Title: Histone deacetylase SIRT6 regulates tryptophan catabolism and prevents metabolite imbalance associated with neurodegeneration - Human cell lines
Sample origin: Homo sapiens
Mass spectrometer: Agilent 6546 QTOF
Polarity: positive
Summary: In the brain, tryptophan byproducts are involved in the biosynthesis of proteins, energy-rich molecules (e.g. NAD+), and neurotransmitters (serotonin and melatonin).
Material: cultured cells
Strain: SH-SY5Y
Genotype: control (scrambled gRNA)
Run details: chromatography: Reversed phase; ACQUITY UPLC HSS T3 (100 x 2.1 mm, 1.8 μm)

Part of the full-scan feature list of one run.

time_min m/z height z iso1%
12.85 235.132 1.9e4 - -
12.87 328.356 3.1e4 - -
12.87 815.920 3.0e4 - -
12.87 143.959 2.1e4 - -
12.91 332.279 4.1e4 - -
12.91 198.185 3.8e4 - -
12.93 337.234 8.2e4 1 21
12.93 360.310 6.0e4 1 25
12.93 91.008 5.5e4 - -
12.93 197.153 4.3e4 - -
12.93 244.227 1.7e4 - -
12.96 816.421 2.6e4 - -
12.96 800.949 2.5e4 - -
12.96 400.279 2.5e4 - -
12.96 326.341 1.8e4 - -
12.96 814.966 1.5e4 - -
12.98 186.981 6.1e4 - -
12.98 316.284 1.8e4 - -
12.98 124.964 1.5e4 - -
12.98 745.438 1.5e4 - -
13.02 227.164 6.5e4 - -
13.02 360.216 3.8e4 - -
13.02 337.140 2.4e4 - -
13.02 286.310 2.0e4 - -
13.02 214.216 1.6e4 - -
13.04 166.098 1.9e4 - -
13.04 372.346 1.6e4 - -
13.04 428.372 1.4e4 - -
13.06 270.315 6.4e4 1 19
13.06 525.619 2.0e4 - -
13.08 249.182 4.8e4 - -
13.08 272.258 4.2e4 - -
13.08 227.200 2.4e4 - -
13.14 337.234 8.0e4 1 23
13.14 360.310 2.5e4 - -
13.14 332.279 2.1e4 - -
13.16 199.169 1.6e4 - -
13.16 195.101 1.5e4 - -
13.19 801.451 2.3e4 - -
13.21 170.096 7.0e4 - -
13.21 337.104 3.4e4 - -
13.23 281.210 1.7e4 - -
13.23 525.953 1.6e4 - -
13.25 326.377 1.2e5 1 23
13.25 787.925 4.8e4 2 83
13.29 981.003 1.7e4 1 33
13.31 399.357 3.0e4 - -
13.33 167.070 5.1e4 - -
13.35 209.153 5.3e4 - -
13.35 282.206 1.8e4 - -
13.35 225.148 1.6e4 - -
13.35 299.219 1.4e4 - -
13.37 508.425 2.5e4 - -
13.37 335.218 2.0e4 - -
13.39 236.029 2.1e4 - -
13.41 294.227 5.8e4 1 20
13.41 322.258 4.4e4 - -
13.41 783.922 2.5e4 2 84
13.41 879.967 2.1e4 - -
13.41 277.200 1.8e4 - -
13.50 796.929 1.4e4 - -
13.52 414.237 8.6e4 - -
13.52 437.311 8.3e4 - -
13.52 878.963 4.2e4 - -
13.52 392.253 2.3e4 - -
13.54 347.219 4.7e4 - -
13.54 430.388 3.5e4 - -
13.54 370.295 3.3e4 - -
13.54 387.271 2.9e4 - -
13.54 325.236 2.7e4 - -
13.54 980.502 1.7e4 - -
13.54 338.341 1.5e4 - -
13.58 322.295 7.2e4 - -
13.58 400.211 5.2e4 1 26
13.58 343.245 4.4e4 - -
13.58 294.263 4.1e4 - -
13.58 377.135 3.7e4 1 25
13.58 338.289 1.9e4 - -
13.58 277.237 1.7e4 - -
13.58 366.320 1.5e4 - -
13.64 65.013 3.4e4 - -
13.67 197.153 6.1e4 - -
13.67 879.466 4.1e4 - -
13.67 268.226 1.7e4 - -
13.67 887.562 1.5e4 - -
13.69 400.377 1.5e4 - -
13.73 261.105 3.9e4 - -
13.73 283.089 2.5e4 - -
13.77 298.346 1.1e5 1 26
13.77 404.388 6.7e4 - -
13.79 325.143 5.2e4 - -
13.79 363.099 3.8e4 - -
13.79 496.339 1.5e4 - -
13.81 372.135 2.2e4 - -
13.83 480.307 1.5e4 - -
13.85 374.377 1.5e4 - -
13.90 792.564 3.2e4 - -
13.92 336.310 1.2e5 1 21
13.92 312.229 1.2e5 - -
13.92 267.171 9.7e4 1 14
13.92 289.153 8.1e4 1 16
13.92 357.260 6.9e4 - -
13.92 406.403 6.2e4 - -
13.92 308.279 5.7e4 1 21
13.92 352.305 2.4e4 1 27
13.92 291.252 1.8e4 - -
13.94 325.143 4.8e4 - -
13.94 269.208 4.5e4 1 17
13.96 228.232 2.8e4 - -
14.00 339.286 2.2e4 - -
14.04 221.153 3.2e4 1 26
14.04 238.180 2.5e4 - -
14.04 289.194 2.4e4 - -
14.04 374.253 2.2e4 - -
14.04 351.177 2.0e4 - -
14.08 322.270 1.7e4 - -
14.10 195.174 3.6e4 - -
14.10 400.393 2.1e4 - -
14.10 211.169 1.8e4 - -
14.10 787.436 1.5e4 - -
14.12 220.112 2.5e4 - -
14.12 352.230 1.5e4 - -
14.15 313.234 9.3e4 - -
14.15 257.147 3.9e4 - -
14.15 249.184 3.8e4 - -
14.15 204.138 1.5e4 - -
14.17 336.310 6.5e4 - -
14.17 786.934 2.2e4 - -
14.19 436.393 8.1e4 1 32
14.19 338.266 4.4e4 - -
14.19 316.284 2.8e4 - -
14.19 848.513 2.0e4 1 56
14.19 853.469 1.9e4 1 53
14.19 455.344 1.8e4 - -
14.19 235.132 1.6e4 - -
14.21 209.153 2.6e4 - -
14.23 804.484 3.8e4 1 53
14.23 809.442 3.0e4 1 44
14.23 141.071 2.4e4 - -
14.23 145.170 1.4e4 - -
14.25 546.487 1.9e4 - -
14.25 484.383 1.8e4 - -
14.25 489.339 1.5e4 - -
14.27 760.461 4.4e4 1 43
14.27 402.409 3.6e4 1 26
14.27 765.417 2.8e4 1 48
14.27 294.206 2.5e4 - -
14.31 716.436 3.8e4 1 43
14.31 445.312 3.2e4 1 28
14.31 721.390 2.6e4 1 55
14.31 440.357 2.3e4 - -
14.33 401.286 6.2e4 - -
14.33 365.135 2.8e4 - -
14.33 396.331 2.7e4 - -
14.35 672.409 2.8e4 1 50
14.35 677.364 2.4e4 - -
14.38 357.260 8.6e4 1 22
14.38 308.279 4.5e4 1 20
14.38 292.284 4.5e4 - -
14.38 352.305 3.6e4 - -
14.38 444.308 3.0e4 - -
14.38 421.232 2.7e4 - -
14.38 247.226 2.6e4 - -
14.38 399.250 1.9e4 - -
14.38 264.253 1.9e4 - -
14.38 291.252 1.6e4 - -
14.40 277.179 1.2e5 - -
14.40 388.211 1.8e4 - -
14.42 262.143 4.2e4 - -
14.42 633.338 1.9e4 - -
14.42 628.384 1.8e4 1 50
14.44 156.042 6.2e4 - -
14.44 361.234 4.0e4 1 21
14.44 384.310 3.3e4 1 29
14.46 317.208 2.7e4 - -
14.46 589.312 1.5e4 - -
14.48 358.200 2.7e4 - -
14.48 335.125 1.7e4 - -
14.54 213.148 1.2e5 - -
14.54 297.146 5.1e4 - -
14.54 176.139 2.6e4 - -
14.58 177.134 2.3e4 - -
14.58 605.549 1.5e4 - -
14.61 59.060 4.7e4 - -
14.61 195.174 1.5e4 - -
14.63 411.093 5.4e4 - -
14.63 389.111 2.2e4 - -
14.65 383.203 9.6e4 1 21
14.65 406.279 7.1e4 1 24
14.65 910.547 1.6e4 - -
14.67 283.224 2.8e4 - -
14.67 675.505 1.6e4 1 47
14.69 834.521 4.2e4 1 56
14.69 746.567 3.7e4 - -
14.69 762.526 2.3e4 - -
14.69 328.207 2.0e4 - -
14.69 840.572 1.9e4 1 54
14.69 802.460 1.8e4 1 62
14.69 742.535 1.8e4 1 53
14.69 835.664 1.6e4 1 58
